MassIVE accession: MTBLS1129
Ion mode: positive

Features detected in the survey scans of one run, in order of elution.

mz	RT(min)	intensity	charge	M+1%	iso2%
275.888	10.98	3.6e3	-	-	-
261.901	11.00	5.3e3	-	-	-
131.084	11.00	1.4e4	-	-	-
77.037	11.00	1.3e4	-	-	-
231.907	11.00	1.2e4	-	-	-
350.832	11.00	1.1e4	-	-	-
229.139	11.00	3.7e3	-	-	-
287.888	11.01	2.6e4	-	-	-
323.877	11.01	6.4e3	-	-	-
259.895	11.01	1.1e4	-	-	-
260.925	11.01	6.0e3	-	-	-
193.929	11.01	4.3e3	-	-	-
246.864	11.02	4.3e3	-	-	-
200.996	11.02	1.4e4	-	-	-
234.946	11.02	7.2e3	-	-	-
111.970	11.04	1.3e4	-	-	-
72.938	11.04	4.6e3	-	-	-
186.959	11.04	4.0e3	-	-	-
259.892	11.05	9.1e3	-	-	-
219.899	11.05	6.9e3	-	-	-
323.883	11.05	5.0e3	-	-	-
142.969	11.08	1.5e4	-	-	-
272.929	11.08	3.5e3	-	-	-
276.895	11.09	8.6e3	-	-	-
305.900	11.10	5.9e3	-	-	-
184.987	11.10	3.7e3	-	-	-
255.942	11.11	1.2e4	-	-	-
155.981	11.11	6.1e3	-	-	-
258.887	11.12	8.3e3	-	-	-
260.922	11.14	5.7e3	-	-	-
277.860	11.14	4.1e3	-	-	-
279.907	11.15	4.1e3	-	-	-
231.904	11.15	3.8e3	-	-	-
259.895	11.18	7.2e3	-	-	-
261.898	11.18	5.3e3	-	-	-
305.901	11.19	4.9e3	-	-	-
276.899	11.20	6.5e3	-	-	-
232.930	11.20	4.4e3	-	-	-
323.883	11.21	4.0e3	-	-	-
155.976	11.21	4.6e3	-	-	-
257.979	11.22	4.0e3	-	-	-
279.910	11.23	4.0e3	-	-	-
279.907	11.23	3.9e3	-	-	-
232.927	11.24	4.9e3	-	-	-
307.905	11.24	4.6e3	-	-	-
220.169	11.24	4.0e3	-	-	-
220.023	11.24	4.0e3	-	-	-
323.877	11.27	4.0e3	-	-	-
177.954	11.30	1.0e4	-	-	-
259.895	11.30	4.4e3	-	-	-
261.898	11.31	4.7e3	-	-	-
236.939	11.33	8.3e3	-	-	-
232.930	11.33	5.5e3	-	-	-
231.907	11.33	4.8e3	-	-	-
257.975	11.33	4.1e3	-	-	-
260.925	11.34	5.2e3	-	-	-
279.096	11.34	5.7e3	-	-	-
234.946	11.34	3.8e3	-	-	-
177.949	11.35	9.8e3	-	-	-
272.933	11.35	3.9e3	-	-	-
325.916	11.35	4.1e3	-	-	-
289.927	11.36	1.5e4	-	-	-
257.975	11.37	4.9e3	-	-	-
236.942	11.38	8.2e3	-	-	-
130.016	11.38	3.8e3	-	-	-
259.892	11.40	4.2e3	-	-	-
290.941	11.41	4.8e3	-	-	-
261.901	11.42	4.0e3	-	-	-
257.979	11.42	5.1e3	-	-	-
220.023	11.42	4.7e3	-	-	-
279.096	11.43	5.2e3	-	-	-
219.899	11.43	4.9e3	-	-	-
272.936	11.43	3.7e3	-	-	-
220.169	11.43	4.3e3	-	-	-
248.900	11.43	3.9e3	-	-	-
260.925	11.44	4.5e3	-	-	-
145.005	11.44	3.6e3	-	-	-
255.942	11.44	9.9e3	-	-	-
248.897	11.44	3.8e3	-	-	-
177.949	11.46	1.0e4	-	-	-
220.026	11.46	4.5e3	-	-	-
237.074	11.47	4.5e3	-	-	-
162.007	11.48	3.8e3	-	-	-
272.936	11.48	3.6e3	-	-	-
232.930	11.49	5.8e3	-	-	-
177.953	11.49	9.9e3	-	-	-
257.975	11.49	5.8e3	-	-	-
105.960	11.50	1.7e4	-	-	-
188.917	11.50	1.5e4	-	-	-
100.111	11.50	1.3e4	-	-	-
231.907	11.50	1.2e4	-	-	-
86.956	11.50	1.1e4	-	-	-
368.842	11.50	6.4e3	-	-	-
365.852	11.50	4.4e3	-	-	-
229.139	11.50	4.4e3	-	-	-
428.004	11.50	4.0e3	-	-	-
302.082	11.50	3.8e3	-	-	-
255.945	11.51	1.1e4	-	-	-
307.907	11.51	4.3e3	-	-	-
230.889	11.51	1.2e4	-	-	-
